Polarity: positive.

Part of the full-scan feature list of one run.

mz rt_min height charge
561.519 16.61 1.6e1 -
506.488 16.61 1.6e1 -
688.680 16.61 1.5e1 -
140.999 16.61 1.2e1 -
582.602 16.62 2.9e1 -
157.085 16.62 1.2e1 -
596.615 16.63 2.9e1 -
548.528 16.63 2.6e1 -
512.525 16.63 2.1e1 -
713.678 16.63 6.1e0 -
642.618 16.63 1.1e1 -
653.704 16.63 1.0e1 -
604.573 16.64 2.8e1 -
182.190 16.64 2.5e1 -
635.623 16.64 1.5e1 -
520.257 16.64 1.1e1 -
466.426 16.64 9.7e0 -
805.552 16.65 3.3e1 -
550.523 16.65 2.5e1 -
593.589 16.65 2.0e1 -
491.438 16.65 8.1e0 -
113.014 16.65 6.1e0 -
751.530 16.65 5.1e0 -
552.549 16.66 2.8e1 -
645.584 16.66 6.1e0 -
167.034 16.67 4.6e1 -
594.588 16.67 3.4e1 -
646.637 16.67 2.3e1 -
538.544 16.67 2.3e1 -
649.642 16.67 1.4e1 -
508.501 16.67 1.2e1 -
226.954 16.67 9.1e0 -
511.500 16.67 8.9e0 -
784.587 16.68 2.5e1 -
579.561 16.68 2.1e1 -
217.100 16.68 2.0e1 -
601.565 16.68 1.6e1 -
105.955 16.68 1.2e1 -
324.327 16.68 7.1e0 -
103.956 16.68 2.9e1 -
512.515 16.68 1.1e1 -
496.486 16.69 1.2e1 -
592.580 16.70 3.6e1 -
139.994 16.70 1.5e1 -
550.538 16.71 2.6e1 -
590.575 16.71 2.5e1 -
524.532 16.71 2.2e1 -
103.961 16.71 2.0e1 -
704.710 16.71 1.1e1 -
619.593 16.72 2.4e1 -
565.559 16.72 2.4e1 -
546.491 16.72 2.1e1 -
656.596 16.72 1.9e1 -
553.565 16.72 1.4e1 -
100.506 16.72 7.1e0 -
752.695 16.72 7.1e0 -
338.344 16.73 3.5e1 -
552.560 16.73 2.2e1 -
652.686 16.73 1.8e1 -
650.640 16.73 2.1e1 -
563.535 16.73 1.9e1 -
593.464 16.73 1.8e1 -
549.503 16.73 1.4e1 -
129.991 16.73 1.4e1 -
620.615 16.74 3.2e1 -
566.575 16.75 2.8e1 -
550.545 16.75 2.5e1 -
551.535 16.75 2.1e1 -
575.544 16.75 1.9e1 -
594.600 16.76 3.6e1 -
182.195 16.76 2.9e1 -
574.540 16.76 2.2e1 -
102.079 16.76 1.8e1 -
229.143 16.76 1.8e1 -
512.524 16.76 1.5e1 -
674.671 16.76 1.4e1 -
678.682 16.76 1.2e1 -
627.584 16.76 1.1e1 -
614.557 16.77 1.8e1 -
422.353 16.77 1.3e1 -
538.523 16.78 2.6e1 -
648.632 16.78 2.4e1 -
184.990 16.78 1.4e1 -
675.649 16.78 1.4e1 -
483.479 16.78 7.2e0 -
543.488 16.78 7.1e0 -
541.125 16.79 4.3e1 -
606.605 16.79 3.8e1 -
564.548 16.79 3.0e1 -
568.578 16.79 2.5e1 -
519.141 16.79 1.3e1 -
670.620 16.79 1.2e1 -
528.547 16.79 1.0e1 -
186.986 16.79 5.1e0 -
406.330 16.79 2.8e1 -
510.507 16.79 2.0e1 -
595.591 16.79 1.8e1 -
112.089 16.79 1.0e1 -
543.128 16.80 2.3e1 -
550.181 16.80 1.9e1 -
549.507 16.80 1.6e1 -
185.121 16.80 7.2e0 -
581.581 16.81 2.0e1 -
678.714 16.81 1.6e1 -
414.275 16.82 4.1e1 -
182.192 16.82 2.5e1 -
602.577 16.82 2.0e1 -
573.518 16.82 1.6e1 -
658.627 16.82 1.4e1 -
565.179 16.82 1.1e1 -
612.517 16.82 1.1e1 -
608.602 16.83 4.1e1 -
526.534 16.83 1.9e1 -
539.520 16.83 1.6e1 -
660.630 16.84 2.4e1 -
603.572 16.84 1.7e1 -
623.632 16.84 1.5e1 -
436.339 16.84 1.1e1 -
157.085 16.84 1.0e1 -
124.087 16.84 8.1e0 -
577.541 16.84 2.5e1 -
250.177 16.84 1.4e1 -
112.016 16.84 1.1e1 -
105.956 16.84 9.9e0 -
143.964 16.84 7.1e0 -
596.627 16.85 2.5e1 -
149.023 16.85 2.0e1 -
560.527 16.85 1.7e1 -
656.594 16.85 1.5e1 -
509.494 16.85 1.0e1 -
217.107 16.86 2.1e1 -
534.496 16.86 1.9e1 -
548.525 16.86 1.9e1 -
215.125 16.86 1.9e1 -
704.707 16.86 1.5e1 -
508.486 16.86 1.0e1 -
628.590 16.87 2.4e1 -
614.546 16.87 2.2e1 -
644.602 16.87 2.1e1 -
575.411 16.87 1.4e1 -
173.083 16.87 1.3e1 -
679.698 16.87 1.3e1 -
147.934 16.87 1.0e1 -
596.608 16.88 2.6e1 -
532.471 16.88 1.7e1 -
136.030 16.88 1.2e1 -
676.674 16.89 2.4e1 -
702.678 16.89 2.1e1 -
536.522 16.89 2.1e1 -
640.564 16.89 1.2e1 -
568.565 16.90 2.8e1 -
643.578 16.90 1.1e1 -
158.967 16.90 1.1e1 -
103.957 16.90 2.4e1 -
591.557 16.90 2.1e1 -
562.530 16.91 2.3e1 -
487.373 16.91 1.8e1 -
686.658 16.91 1.7e1 -
581.586 16.91 1.7e1 -
528.545 16.91 9.9e0 -
640.668 16.91 8.2e0 -
602.557 16.92 2.8e1 1
636.629 16.92 2.8e1 -
648.638 16.92 2.7e1 -
650.659 16.92 2.4e1 -
524.525 16.92 2.1e1 -
585.508 16.92 1.5e1 -
665.688 16.93 1.5e1 -
171.153 16.93 1.1e1 -
105.958 16.93 7.1e0 -
102.129 16.94 3.7e1 -
182.194 16.94 3.5e1 -
273.176 16.94 2.9e1 -
692.709 16.94 1.8e1 -
714.670 16.94 1.0e1 -
265.967 16.94 8.4e0 -
278.215 16.95 2.6e1 -
642.597 16.95 1.5e1 -
149.024 16.95 1.4e1 -
494.471 16.95 1.1e1 -
563.512 16.95 1.0e1 -
112.089 16.95 1.0e1 -
597.522 16.95 8.1e0 -
575.395 16.95 9.1e0 -
526.428 16.95 8.7e0 -
184.988 16.95 8.1e0 -
340.029 16.97 4.6e1 -
336.335 16.97 3.2e1 -
146.981 16.97 3.0e1 -
361.329 16.97 2.1e1 -
707.486 16.97 1.1e1 -
340.778 16.98 3.7e1 -
240.232 16.98 3.6e1 -
681.730 16.98 1.4e1 -
156.140 16.98 1.2e1 -
163.146 16.98 9.9e0 -
392.318 16.99 4.7e1 -
229.205 16.99 4.1e1 -
211.172 16.99 4.0e1 -
282.280 16.99 3.3e1 -
